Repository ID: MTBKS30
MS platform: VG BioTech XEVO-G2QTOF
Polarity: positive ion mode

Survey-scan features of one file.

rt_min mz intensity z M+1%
6.92 535.208 2.9e2 - -
6.92 224.164 1.8e2 - -
6.93 190.962 1.1e2 - -
6.93 211.168 2.3e2 - -
6.93 186.953 1.7e2 - -
6.93 295.230 1.6e2 - -
6.93 653.328 1.1e2 - -
6.94 184.983 2.8e2 - -
6.94 455.291 1.7e2 - -
6.94 175.147 1.5e2 - -
6.94 301.283 1.3e2 - -
6.94 128.952 1.6e2 - -
6.94 223.993 1.6e2 - -
6.94 543.218 1.2e2 - -
6.95 188.960 1.5e2 - -
6.96 163.037 3.1e2 - -
6.96 185.154 1.7e2 - -
6.96 99.079 1.2e2 - -
6.97 211.169 2.1e2 - -
6.97 167.138 1.4e2 - -
6.97 160.099 1.2e2 - -
6.98 182.966 1.5e2 - -
6.98 131.533 1.3e2 - -
6.98 186.982 2.1e2 - -
6.98 91.503 1.3e2 - -
6.98 113.059 1.2e2 - -
6.98 149.934 1.1e2 - -
6.99 163.041 2.5e2 - -
6.99 185.150 2.3e2 - -
6.99 148.060 2.2e2 - -
6.99 128.950 1.6e2 - -
7.01 111.520 3.3e2 - -
7.01 90.505 3.3e2 - -
7.01 130.966 2.5e2 - -
7.01 224.164 2.1e2 - -
7.01 169.977 2.0e2 - -
7.01 94.044 1.5e2 - -
7.02 293.205 1.2e2 - -
7.03 147.931 1.2e2 - -
7.03 406.287 1.8e2 - -
7.03 424.300 1.8e2 - -
7.03 156.985 1.5e2 - -
7.04 163.038 2.9e2 - -
7.04 183.137 2.0e2 - -
7.04 171.148 1.8e2 - -
7.04 188.955 1.8e2 - -
7.04 147.117 1.6e2 - -
7.04 527.193 1.1e2 - -
7.05 91.503 2.0e2 - -
7.05 441.297 2.0e2 - -
7.05 153.132 1.7e2 - -
7.05 167.142 1.7e2 - -
7.05 182.959 1.2e2 - -
7.05 540.281 1.1e2 - -
7.06 521.247 2.5e2 - -
7.06 85.075 1.1e2 - -
7.06 171.150 1.5e2 - -
7.06 183.139 1.4e2 - -
7.06 223.988 1.8e2 - -
7.06 130.007 1.3e2 - -
7.07 163.042 1.8e2 - -
7.07 186.953 1.7e2 - -
7.07 91.503 1.6e2 - -
7.07 195.989 1.2e2 - -
7.07 183.131 1.1e2 - -
7.07 90.507 2.5e2 - -
7.07 405.286 1.8e2 - -
7.07 184.989 1.6e2 - -
7.07 131.533 1.5e2 - -
7.07 153.126 2.1e2 - -
7.07 112.518 1.8e2 - -
7.08 214.089 2.8e2 - -
7.08 169.978 2.0e2 - -
7.08 147.930 1.5e2 - -
7.08 186.957 1.5e2 - -
7.08 549.211 1.3e2 - -
7.08 239.163 1.1e2 - -
7.08 253.212 1.9e2 - -
7.08 160.097 1.3e2 - -
7.09 149.930 2.0e2 - -
7.09 223.166 1.5e2 - -
7.09 405.268 1.4e2 - -
7.09 184.986 2.8e2 - -
7.09 295.229 1.3e2 - -
7.10 449.116 1.6e2 - -
7.10 169.968 1.1e2 - -
7.10 158.001 1.9e2 - -
7.10 539.262 1.5e2 - -
7.11 167.143 2.5e2 - -
7.11 183.137 2.3e2 - -
7.11 190.954 1.6e2 - -
7.11 182.967 1.2e2 - -
7.11 188.957 2.1e2 - -
7.12 142.120 1.6e2 - -
7.12 182.984 1.5e2 - -
7.12 223.989 1.5e2 - -
7.13 130.049 2.5e2 - -
7.13 156.989 1.8e2 - -
7.13 130.965 1.6e2 - -
7.13 253.220 1.3e2 - -
7.13 163.042 2.1e2 - -
7.13 295.224 2.0e2 - -
7.13 151.036 1.3e2 - -
7.13 169.982 1.2e2 - -
7.13 186.978 1.2e2 - -
7.13 141.981 1.8e2 - -
7.13 367.187 1.7e2 - -
7.14 111.523 2.6e2 - -
7.14 224.167 2.0e2 - -
7.14 113.017 1.6e2 - -
7.14 171.138 1.3e2 - -
7.14 149.131 1.2e2 - -
7.15 195.994 2.0e2 - -
7.15 156.991 1.5e2 - -
7.15 529.198 2.8e2 - -
7.15 148.059 1.4e2 - -
7.16 529.191 3.7e2 - -
7.16 190.959 1.2e2 - -
7.16 184.986 3.3e2 - -
7.17 128.948 1.5e2 - -
7.19 185.155 1.6e2 - -
7.19 149.927 1.5e2 - -
7.19 147.931 1.3e2 - -
7.19 130.009 1.2e2 - -
7.20 90.505 2.5e2 - -
7.20 110.019 3.4e2 - -
7.20 139.989 2.1e2 - -
7.20 102.032 1.4e2 - -
7.21 153.012 1.6e2 - -
7.21 199.989 1.4e2 - -
7.21 158.005 1.3e2 - -
7.22 223.988 2.9e2 - -
7.22 163.038 2.8e2 - -
7.22 128.950 1.1e2 - -
7.23 199.170 2.4e2 - -
7.23 197.154 1.2e2 - -
7.23 167.138 1.1e2 - -
7.23 468.251 2.9e2 - -
7.23 182.959 1.1e2 - -
7.23 91.501 1.1e2 - -
7.24 186.956 2.3e2 - -
7.24 149.928 1.4e2 - -
7.24 507.232 1.4e2 - -
7.25 139.985 2.7e2 - -
7.25 153.129 1.9e2 - -
7.25 293.211 1.8e2 - -
7.25 182.984 1.4e2 - -
7.25 449.109 1.1e2 - -
7.25 523.215 3.5e2 - -
7.25 253.214 1.8e2 - -
7.25 167.145 1.5e2 - -
7.25 149.931 1.3e2 - -
7.26 184.987 3.9e2 - -
7.26 214.254 1.1e2 - -
7.26 130.966 2.1e2 - -
7.26 186.961 1.4e2 - -
7.27 185.152 1.5e2 - -
7.27 154.990 1.4e2 - -
7.27 188.962 1.3e2 - -
7.27 102.035 1.8e2 - -
7.27 156.992 1.5e2 - -
7.28 130.050 1.9e2 - -
7.28 169.974 1.5e2 - -
7.28 131.534 1.4e2 - -
7.28 163.039 3.3e2 - -
7.29 483.242 1.7e2 - -
7.29 184.983 2.8e2 - -
7.29 521.210 1.1e2 - -
7.30 483.232 1.4e2 - -
7.30 169.978 1.4e2 - -
7.30 89.507 1.2e2 - -
7.30 112.518 2.3e2 - -
7.30 158.002 2.0e2 - -
7.30 544.283 2.0e2 - -
7.30 186.956 1.7e2 - -
7.30 293.213 1.4e2 - -
7.30 186.980 1.4e2 - -
7.31 223.987 1.9e2 - -
7.31 228.270 1.9e2 - -
7.31 148.059 1.7e2 - -
7.31 523.282 1.1e2 - -
7.31 537.186 2.2e2 - -
7.31 204.137 2.0e2 - -
7.31 481.227 1.9e2 - -
7.31 516.274 1.2e2 - -
7.32 544.298 1.5e2 - -
7.32 689.371 1.5e2 - -
7.32 483.221 1.5e2 - -
7.32 167.145 1.2e2 - -
7.32 251.204 1.3e2 - -
7.32 185.157 1.2e2 - -
7.33 110.019 3.9e2 - -
7.33 500.235 2.6e2 - -
7.33 516.263 2.1e2 - -
7.33 199.173 2.0e2 - -
7.33 153.124 1.8e2 - -
7.33 293.211 1.1e2 - -
7.34 251.200 1.5e2 - -
7.34 160.098 1.4e2 - -
7.36 90.506 2.7e2 - -
7.36 113.014 1.7e2 - -
7.36 102.033 1.4e2 - -
7.36 156.992 1.2e2 - -
7.38 128.951 1.9e2 - -
7.38 153.133 1.7e2 - -
7.38 165.984 1.1e2 - -
7.38 224.163 2.0e2 - -
7.39 251.198 1.3e2 - -
7.39 113.018 2.2e2 - -
7.39 156.990 2.0e2 - -
7.39 140.993 1.2e2 - -
7.40 223.984 1.2e2 - -
7.41 295.222 2.0e2 - -
7.41 147.932 1.4e2 - -
7.41 449.103 1.3e2 - -
7.41 171.155 1.1e2 - -
7.41 111.520 3.3e2 - -
7.41 465.234 2.0e2 - -
7.42 245.082 1.8e2 - -
7.43 261.053 2.9e2 - -
7.43 188.956 1.8e2 - -
7.43 190.955 1.5e2 - -
7.43 90.508 1.1e2 - -
7.44 465.226 2.7e2 - -
7.44 186.984 1.5e2 - -
7.44 223.094 1.5e2 - -
7.45 1120.112 1.6e2 2 80
7.45 1131.854 1.2e2 - -
7.45 293.214 1.2e2 - -
7.45 178.057 3.1e2 - -
7.45 253.218 1.4e2 - -
7.45 102.033 1.4e2 - -
7.45 158.003 1.4e2 - -
7.46 139.982 1.8e2 - -
7.46 896.286 1.2e2 - -
7.46 1132.126 1.2e2 - -
7.46 1119.855 1.8e2 - -
7.46 91.504 1.7e2 - -
7.46 213.184 1.3e2 - -
7.46 1124.106 1.1e2 - -
7.47 171.148 1.4e2 - -
7.47 151.040 1.1e2 - -
7.48 449.236 2.6e2 - -
7.48 450.234 1.3e2 - -
7.48 160.096 1.3e2 - -
7.48 90.505 3.6e2 - -
7.48 130.964 1.7e2 - -
7.48 905.885 1.5e2 - -
7.49 519.244 1.3e2 - -
7.49 1120.370 1.2e2 - -
7.49 367.187 1.2e2 - -
7.49 199.988 1.1e2 - -
7.49 425.134 1.1e2 - -
7.51 128.949 1.4e2 - -
7.51 149.931 1.4e2 - -
7.51 269.213 1.3e2 - -
7.51 147.933 1.2e2 - -
7.51 185.158 1.2e2 - -
7.52 156.994 1.9e2 - -
7.52 112.517 1.8e2 - -
7.52 186.959 1.3e2 - -
7.52 169.980 1.2e2 - -
7.52 110.019 2.7e2 - -
7.52 167.146 1.3e2 - -
7.52 142.124 1.2e2 - -
7.53 186.980 2.3e2 - -
7.53 141.985 1.4e2 - -
7.53 188.957 1.5e2 - -
7.53 185.154 1.3e2 - -
7.53 131.531 1.2e2 - -
7.54 163.036 2.2e2 - -
7.54 213.187 1.4e2 - -
7.54 281.244 1.3e2 - -
7.55 295.229 2.3e2 - -
7.55 190.957 1.9e2 - -
7.55 225.186 1.2e2 - -
7.55 130.049 1.8e2 - -
7.55 223.991 1.6e2 - -
7.55 112.521 1.3e2 - -
7.56 316.280 1.7e2 - -
7.56 90.505 2.6e2 - -
7.56 90.500 1.5e2 - -
7.56 449.108 1.5e2 - -
7.56 269.209 1.5e2 - -
7.57 251.205 1.7e2 - -
7.57 279.235 1.4e2 - -
7.57 167.142 1.2e2 - -
7.57 102.035 1.4e2 - -
7.57 253.216 1.2e2 - -
7.57 139.991 2.4e2 - -
7.57 91.503 1.8e2 - -
7.57 153.131 1.3e2 - -
7.57 188.953 1.1e2 - -
7.58 153.126 2.4e2 - -
7.58 149.930 1.5e2 - -
7.58 181.160 1.5e2 - -
7.58 185.150 1.8e2 - -
7.58 182.985 1.1e2 - -
7.59 176.091 1.4e2 - -
7.59 325.175 1.2e2 - -
7.59 147.929 1.1e2 - -
7.59 169.980 1.2e2 - -
7.60 199.169 1.2e2 - -
7.60 110.021 4.0e2 - -
7.60 111.521 3.5e2 - -
7.60 169.975 2.2e2 - -
7.60 112.518 2.0e2 - -
7.60 251.200 1.4e2 - -
7.60 140.997 1.2e2 - -
7.60 156.986 1.1e2 - -
7.60 147.933 1.1e2 - -
7.61 295.222 2.2e2 - -
7.61 224.165 2.0e2 - -
7.61 160.100 1.7e2 - -
7.61 184.989 2.6e2 - -
7.61 139.987 3.3e2 - -
7.61 113.014 1.2e2 - -
7.62 148.062 1.8e2 - -
7.62 171.146 1.7e2 - -
7.62 156.991 1.6e2 - -
7.62 281.249 1.3e2 - -
7.62 94.045 1.1e2 - -
7.62 110.019 2.9e2 - -
7.63 167.012 1.1e2 - -
7.63 223.990 1.8e2 - -
7.63 147.930 1.6e2 - -
7.63 161.133 1.2e2 - -
7.64 279.232 1.2e2 - -
7.64 186.983 1.6e2 - -
7.65 188.954 1.4e2 - -
7.65 253.217 1.3e2 - -
7.65 149.929 1.2e2 - -
7.65 163.038 2.9e2 - -
7.65 111.518 1.3e2 - -
7.65 141.982 2.4e2 - -
7.66 90.503 1.9e2 - -
7.66 169.977 2.7e2 - -
7.66 158.965 2.4e2 - -
7.66 224.169 1.2e2 - -
7.69 111.524 1.8e2 - -
7.69 316.609 1.4e2 - -
7.71 345.601 3.6e2 - -
7.71 449.234 3.0e2 - -
7.71 608.137 2.5e2 - -
7.71 327.083 1.3e2 - -
7.72 324.089 3.9e2 2 43
7.72 305.078 2.6e2 - -
7.72 556.253 2.5e2 - -
7.72 308.615 2.1e2 - -
7.72 523.195 1.5e2 - -
7.72 580.184 1.4e2 - -
7.72 1061.353 1.3e2 - -
7.74 308.112 3.0e2 - -
7.74 305.571 2.3e2 - -
7.74 251.202 1.9e2 - -
7.74 467.247 1.9e2 - -
7.74 346.596 1.8e2 - -
7.74 113.017 1.3e2 - -
7.74 307.164 1.2e2 - -
7.75 148.060 1.6e2 - -
7.75 224.159 1.3e2 - -
7.75 160.094 1.9e2 - -
7.75 550.172 1.2e2 - -
7.77 149.928 1.5e2 - -
7.77 225.182 1.3e2 - -
7.77 465.232 3.9e2 - -
7.77 521.199 2.0e2 - -
7.77 112.518 1.9e2 - -
7.77 467.238 1.8e2 - -
7.77 223.986 1.5e2 - -
7.78 465.216 3.3e2 - -
7.78 90.507 2.7e2 - -
7.78 142.124 1.6e2 - -
7.78 158.001 1.2e2 - -
7.78 528.292 1.4e2 - -
7.78 279.230 1.1e2 - -
7.79 153.128 1.4e2 - -
7.79 549.155 1.4e2 - -
7.79 324.085 1.1e2 - -
7.79 528.301 1.8e2 - -
7.79 466.234 1.7e2 - -
7.79 199.167 1.5e2 - -
7.79 156.988 1.2e2 - -
7.79 128.952 1.2e2 - -
7.80 158.959 3.1e2 - -
7.80 181.160 1.4e2 - -
7.80 495.235 1.1e2 - -
7.83 141.984 1.6e2 - -
7.83 186.959 1.3e2 - -
7.83 139.990 3.6e2 - -
7.84 251.197 1.8e2 - -
7.84 223.988 1.4e2 - -
7.84 199.175 1.3e2 - -
7.84 190.955 1.2e2 - -
7.84 495.247 1.1e2 - -
7.85 186.987 1.6e2 - -
7.85 197.153 1.2e2 - -
7.85 90.505 2.1e2 - -
7.85 269.214 2.2e2 - -
7.86 142.124 1.4e2 - -
